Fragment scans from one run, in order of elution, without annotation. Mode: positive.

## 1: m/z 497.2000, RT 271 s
faint: 165.031, 180.050, 209.058, 227.047, 245.094, 384.069, 385.070 | moderate: 127.015, 179.047, 181.026, 182.029, 183.030, 196.045, 197.046, 283.109, 284.113, 285.114, 313.120, 314.123, 315.125, 369.182, 439.128 | intense: 195.042, 370.185, 371.188, 440.131, 441.133, 497.196

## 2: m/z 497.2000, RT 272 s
faint: 195.049, 369.205 | moderate: 370.203, 371.201, 439.174 | intense: 440.161, 441.105

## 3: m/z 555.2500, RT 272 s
faint: 537.351 | intense: 495.212, 496.193, 497.157

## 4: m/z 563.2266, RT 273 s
faint: 104.107, 165.031, 181.025, 283.109, 383.065, 503.270 | moderate: 195.041, 313.119, 369.182 | intense: 439.127, 495.190

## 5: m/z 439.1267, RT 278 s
faint: 164.914, 244.964, 259.112, 283.159, 421.331 | intense: 194.968, 313.092, 383.024

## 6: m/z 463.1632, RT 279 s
faint: 245.030, 253.103 | moderate: 274.970, 350.986 | intense: 407.029

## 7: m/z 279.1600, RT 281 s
faint: 193.068, 260.862 | moderate: 128.107, 223.075, 251.071 | intense: 149.023, 165.073

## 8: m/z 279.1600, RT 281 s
faint: 261.120 | moderate: 128.101, 148.926, 165.000, 251.038 | intense: 204.982

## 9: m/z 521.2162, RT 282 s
faint: 186.924, 207.119, 235.268, 251.864, 351.184, 357.182, 376.371, 447.178, 467.377, 478.269 | moderate: 264.315, 265.288, 269.120, 279.285, 280.210, 298.359, 303.169, 445.258, 459.095, 461.314, 463.333, 485.371, 490.432, 504.329, 513.085 | intense: 347.238, 502.494, 503.379

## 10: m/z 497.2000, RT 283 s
faint: 113.000, 127.015, 166.034, 167.036, 189.031, 190.034, 245.094, 247.098, 283.110, 285.116, 313.120, 385.071, 439.126 | moderate: 165.031, 181.026, 246.097, 314.122, 315.124, 369.182, 370.186, 371.188 | intense: 195.041, 196.045, 197.046, 440.132, 441.133, 497.196

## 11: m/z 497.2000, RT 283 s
faint: 194.921, 195.940, 370.109 | moderate: 439.076 | intense: 440.083, 441.060

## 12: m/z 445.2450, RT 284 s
faint: 165.039, 202.819, 231.083, 255.051, 271.141, 305.356, 308.956, 319.215, 323.696, 325.185, 341.197, 347.237, 371.042, 381.349, 389.097, 402.767, 413.295 | moderate: 221.004, 284.839, 299.136, 315.331, 333.091, 385.115, 387.211, 409.288, 436.761 | intense: 427.281, 428.944

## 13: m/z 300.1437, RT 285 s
faint: 85.090, 124.991, 141.102, 153.117, 164.083, 169.203, 180.171, 194.083, 199.032, 207.129, 218.218, 221.972, 232.174, 243.246, 252.774, 273.082 | moderate: 170.089, 240.030, 241.110, 244.133, 246.285, 254.214, 257.039, 258.168, 265.241, 284.114 | intense: 282.138, 283.266

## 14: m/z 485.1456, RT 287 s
faint: 233.057, 291.106, 302.157, 424.322, 425.281, 441.330, 476.781 | moderate: 440.258 | intense: 467.245, 468.270

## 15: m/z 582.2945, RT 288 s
moderate: 120.862, 154.182, 161.854, 183.776, 243.016, 374.930, 414.722 | intense: 222.012, 439.126, 495.191

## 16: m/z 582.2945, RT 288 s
faint: 222.001, 267.118, 302.278, 331.194, 381.105, 426.058, 449.116, 462.189, 481.248, 484.021, 521.052, 523.296, 524.490, 550.357, 552.493, 565.198, 570.333 | moderate: 485.063, 508.593, 509.253, 546.003, 564.281 | intense: 495.108

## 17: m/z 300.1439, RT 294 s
faint: 123.098, 137.067, 138.976, 157.067, 168.022, 177.138, 191.033, 196.096, 200.221, 206.189, 225.132, 239.270, 270.135 | moderate: 114.095, 123.975, 198.045, 212.015, 215.107, 244.219, 258.232, 284.133 | intense: 282.166, 283.145

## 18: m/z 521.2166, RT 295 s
faint: 135.133, 139.152, 271.125, 280.336, 303.816, 343.263, 357.087, 423.249, 433.182, 457.475, 462.065, 467.485, 489.409 | moderate: 264.265, 279.270, 297.296, 385.245, 401.316, 437.416, 459.192, 461.001, 463.201, 479.171, 485.401, 504.351 | intense: 347.332, 502.512, 503.410

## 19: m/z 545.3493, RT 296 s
moderate: 195.013, 209.007, 281.184, 355.294, 384.388, 401.439, 409.136, 415.072, 416.932, 425.289, 460.242, 460.929, 483.059, 486.147, 487.225, 488.316, 491.554, 500.381, 509.372, 510.281, 511.398, 519.657, 526.219 | intense: 423.399, 485.168, 513.389, 527.369, 528.302

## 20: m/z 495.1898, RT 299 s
faint: 127.015, 179.047, 189.031, 209.057, 227.047 | moderate: 165.031, 181.026, 245.094, 283.109, 313.120, 383.066 | intense: 195.042, 369.182, 439.128, 495.190

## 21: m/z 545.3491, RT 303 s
moderate: 267.239, 311.310, 334.277, 357.182, 369.286, 413.314, 421.216, 422.356, 425.187, 429.138, 441.214, 447.366, 455.524, 457.413, 460.171, 468.391, 469.265, 484.568, 486.236, 499.320, 503.676, 507.008, 513.380, 528.233 | intense: 485.208, 487.342, 509.397, 527.294

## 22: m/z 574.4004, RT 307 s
moderate: 118.062, 122.140, 125.966, 157.847, 164.155, 224.236, 273.273, 274.291, 291.338, 322.062, 357.148, 463.933, 470.499, 533.058 | intense: 133.086, 184.073, 413.774, 493.742

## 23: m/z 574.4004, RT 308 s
moderate: 183.995, 205.185, 249.128, 353.220, 358.141, 366.373, 385.261, 431.219, 444.325, 457.014, 476.060, 477.157, 481.310, 488.996, 490.042, 510.999, 511.683, 513.867, 514.871, 516.282, 538.605, 539.294, 540.233, 542.291, 564.649 | intense: 556.218, 557.164, 565.498

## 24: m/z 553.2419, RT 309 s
faint: 194.955, 265.054, 327.314, 339.413, 367.222, 417.155, 421.381, 423.431, 445.078, 463.307, 469.004, 479.256, 507.228, 511.090, 512.043, 527.024 | moderate: 239.278, 311.327, 439.141, 468.186, 515.313, 517.151, 534.697, 536.280, 544.193 | intense: 493.151, 495.153, 535.347

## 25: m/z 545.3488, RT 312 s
moderate: 123.083, 168.843, 209.261, 241.088, 267.214, 323.080, 325.166, 343.113, 363.030, 385.124, 406.163, 439.986, 443.166, 446.894, 452.335, 460.997, 471.364, 482.818, 487.365, 503.174, 513.415, 518.492 | intense: 245.092, 419.136, 457.340, 484.992, 527.348, 528.297

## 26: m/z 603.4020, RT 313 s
faint: 95.877, 106.086, 155.974 | moderate: 98.984, 161.132, 175.148, 189.164, 203.179, 245.224, 259.240, 317.063, 340.823, 361.273, 441.240, 465.660, 579.765 | intense: 155.010, 269.226, 287.236

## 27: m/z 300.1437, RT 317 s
moderate: 83.098, 115.938, 142.014, 176.132, 193.119, 194.229, 200.205, 205.019, 209.027, 212.105, 224.144, 225.134, 226.065, 239.996, 241.081, 245.188, 254.111, 255.123, 258.171, 264.323, 271.040, 272.177, 273.173, 284.864, 286.148 | intense: 282.145, 283.091, 284.013

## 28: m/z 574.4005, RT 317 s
moderate: 101.898, 127.011, 132.050, 202.117, 236.896, 254.847, 264.984, 272.066, 289.018, 292.184, 315.058, 375.171, 408.972, 412.433, 413.775, 493.747, 521.573, 533.066, 555.504 | intense: 104.106, 184.073

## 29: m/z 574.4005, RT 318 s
moderate: 122.914, 165.078, 404.448, 429.858, 431.156, 446.726, 454.249, 455.320, 460.712, 476.285, 477.234, 487.367, 488.194, 489.296, 511.049, 514.089, 515.211, 516.218, 522.616, 539.072, 541.310, 542.322, 565.428 | intense: 184.024, 555.556, 556.369, 557.260, 574.407

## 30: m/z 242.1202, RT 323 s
faint: 113.973, 119.014, 122.018, 123.103, 147.035, 155.077, 162.083, 172.201, 184.098, 214.159, 223.166 | moderate: 93.132, 113.048, 141.840, 154.127, 163.993, 169.048, 178.099, 183.127, 186.179, 197.179, 199.245, 200.110, 201.022, 206.967, 225.159 | intense: 182.061, 224.064

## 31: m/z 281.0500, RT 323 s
faint: 95.012, 109.101, 123.080, 150.027, 155.141, 164.929, 200.933, 263.239, 268.720 | intense: 281.051

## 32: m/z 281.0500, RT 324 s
faint: 137.127, 141.114, 150.114, 152.903, 165.062, 169.097, 175.129, 197.220, 225.220, 239.019, 249.163, 253.243 | moderate: 123.071, 149.069, 151.010, 155.035, 179.172, 193.172, 205.125, 206.049, 207.056, 221.078, 223.075, 235.218, 245.202, 262.109, 264.182 | intense: 263.181

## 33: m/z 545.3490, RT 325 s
moderate: 207.005, 227.177, 253.074, 263.173, 357.237, 365.068, 369.194, 385.138, 392.318, 408.691, 417.244, 419.223, 425.109, 433.064, 461.167, 482.281, 501.500, 502.991, 510.859, 512.287, 537.399 | intense: 245.260, 485.317, 486.277, 489.074, 509.194, 527.220, 528.222

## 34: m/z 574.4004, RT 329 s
moderate: 183.961, 285.049, 295.216, 359.129, 422.173, 431.230, 439.114, 455.147, 459.355, 466.159, 485.197, 487.258, 489.256, 490.137, 501.400, 511.133, 514.274, 515.214, 516.259, 519.928, 528.267, 529.311, 537.703, 539.235, 542.310, 555.621 | intense: 556.323, 557.224

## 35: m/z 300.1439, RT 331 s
faint: 96.952, 99.900, 110.014, 140.163, 146.155, 152.131, 173.086, 211.256, 216.089, 281.074 | moderate: 114.009, 137.937, 168.055, 177.192, 179.166, 189.160, 202.039, 227.110, 234.257, 239.996, 240.989, 254.018, 265.108 | intense: 282.222, 283.234

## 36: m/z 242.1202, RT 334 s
faint: 144.178, 165.120, 169.993, 197.028 | moderate: 138.090, 141.943, 143.123, 154.993, 157.947, 166.044, 168.018, 169.021, 170.922, 182.021, 183.136, 184.096, 187.118, 189.172, 192.069, 195.031, 195.984, 198.938, 201.169, 206.181, 214.072 | intense: 223.098, 224.126, 225.113

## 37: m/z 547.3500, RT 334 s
moderate: 133.085, 156.941, 214.095, 234.909, 286.790, 291.236, 357.143, 493.096, 511.420, 547.352 | intense: 284.870, 306.852, 386.818

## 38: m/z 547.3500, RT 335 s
moderate: 269.033, 284.788, 300.761, 336.192, 341.101, 357.091, 386.723, 427.042, 431.136, 453.124, 459.289, 461.263, 462.237, 475.517, 484.205, 485.244, 486.584, 491.191, 503.296, 511.203, 512.312, 515.523, 528.190, 538.233 | intense: 448.977, 487.312, 529.267, 530.241

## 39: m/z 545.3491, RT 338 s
moderate: 169.954, 173.167, 185.100, 225.255, 267.039, 298.143, 357.199, 387.196, 399.260, 437.270, 446.746, 451.438, 455.191, 485.420, 488.316, 491.298, 499.100, 509.271 | intense: 184.092, 186.141, 342.980, 350.321, 415.359, 434.143, 487.198, 526.767, 527.443, 528.498

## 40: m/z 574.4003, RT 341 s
moderate: 259.062, 265.189, 315.907, 384.316, 385.261, 427.111, 442.684, 457.219, 475.282, 477.093, 480.680, 485.278, 488.266, 511.219, 515.206, 516.404, 529.544, 537.316, 539.370, 542.412, 566.466 | intense: 487.352, 514.236, 538.500, 541.379, 555.452, 556.395, 557.337

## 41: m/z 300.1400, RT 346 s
faint: 97.106, 129.831, 168.024, 190.213, 226.125, 227.277, 245.279 | moderate: 83.972, 113.076, 116.111, 133.991, 139.069, 151.952, 196.963, 198.873, 199.975, 208.202, 212.020, 218.083, 225.196, 230.102, 254.206, 259.111, 268.258, 269.229 | intense: 239.916, 282.213, 283.224

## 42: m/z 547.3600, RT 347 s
faint: 357.220, 371.305, 385.237, 407.088, 415.357, 463.086, 485.377, 502.705 | moderate: 284.897, 411.192, 431.401, 449.033, 455.229, 459.317, 462.156, 473.337, 475.158, 488.322, 489.241, 503.451, 504.417, 511.449, 515.366, 528.530 | intense: 487.099, 529.352, 530.383, 538.439

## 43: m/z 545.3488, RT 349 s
faint: 316.064, 439.453 | moderate: 133.029, 184.049, 203.076, 208.922, 273.291, 299.111, 341.205, 357.289, 372.125, 376.090, 385.153, 389.076, 413.215, 415.973, 458.373, 459.884, 509.422, 512.140, 513.411, 525.302, 526.168, 528.204, 537.387 | intense: 483.468, 485.124, 527.329

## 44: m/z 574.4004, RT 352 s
moderate: 177.089, 225.203, 284.940, 358.688, 419.341, 420.380, 431.162, 455.151, 486.395, 487.316, 488.188, 492.372, 511.269, 513.204, 514.325, 515.258, 516.246, 520.399, 531.936, 538.240, 539.289, 541.510, 555.494 | intense: 451.325, 452.369, 489.120, 556.360, 557.327

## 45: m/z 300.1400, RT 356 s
faint: 173.993, 207.109, 254.823, 266.267 | moderate: 97.110, 116.104, 119.035, 124.157, 144.174, 146.103, 150.138, 157.952, 195.007, 200.042, 212.180, 224.083, 225.265, 239.181, 239.872, 240.933, 256.948, 258.085, 265.125, 291.700 | intense: 168.126, 254.164, 282.203, 283.216

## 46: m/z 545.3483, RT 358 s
faint: 184.993, 228.081, 239.154, 279.093, 408.832, 411.274, 514.509 | moderate: 186.215, 227.225, 230.082, 245.177, 299.280, 304.328, 339.249, 383.175, 395.475, 413.446, 445.398, 510.567, 512.422, 528.421 | intense: 183.988, 526.409, 527.345

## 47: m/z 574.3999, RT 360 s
moderate: 152.947, 346.093, 347.302, 384.233, 396.294, 406.366, 411.369, 421.270, 432.364, 441.369, 449.352, 452.451, 464.426, 488.328, 498.277, 499.266, 514.139, 515.689, 538.486, 539.204, 540.313, 557.177 | intense: 431.205, 442.296, 460.393, 487.372, 556.456, 565.393

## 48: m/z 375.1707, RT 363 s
intense: 263.046, 319.109, 375.172

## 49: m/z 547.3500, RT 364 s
faint: 261.303, 266.923, 396.247, 463.109, 501.087, 513.277 | moderate: 181.029, 184.141, 285.054, 364.321, 387.255, 405.441, 411.245, 433.403, 443.304, 448.928, 462.134, 488.145, 489.315, 504.246, 511.423, 512.263, 528.397, 531.239, 538.398 | intense: 487.133, 529.487, 530.418

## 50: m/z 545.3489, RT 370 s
moderate: 165.180, 184.010, 255.230, 329.116, 346.388, 350.305, 366.167, 385.191, 399.216, 409.197, 447.160, 457.454, 473.396, 483.283, 487.110, 489.238, 499.310, 507.144, 508.939, 510.405, 511.433, 513.215, 515.726, 526.397, 528.344 | intense: 484.124, 485.102, 527.320

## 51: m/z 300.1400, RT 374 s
faint: 116.102, 144.942, 177.120, 185.125, 199.143, 208.845, 210.019, 210.916, 226.007, 242.167, 258.114, 268.267 | moderate: 113.006, 157.087, 168.133, 200.118, 212.228, 214.965, 216.136, 221.880, 224.862, 229.136, 240.253, 243.157, 263.013, 264.115 | intense: 283.181, 284.083

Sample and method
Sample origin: Homo sapiens
MS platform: LTQ Velos ETD
Study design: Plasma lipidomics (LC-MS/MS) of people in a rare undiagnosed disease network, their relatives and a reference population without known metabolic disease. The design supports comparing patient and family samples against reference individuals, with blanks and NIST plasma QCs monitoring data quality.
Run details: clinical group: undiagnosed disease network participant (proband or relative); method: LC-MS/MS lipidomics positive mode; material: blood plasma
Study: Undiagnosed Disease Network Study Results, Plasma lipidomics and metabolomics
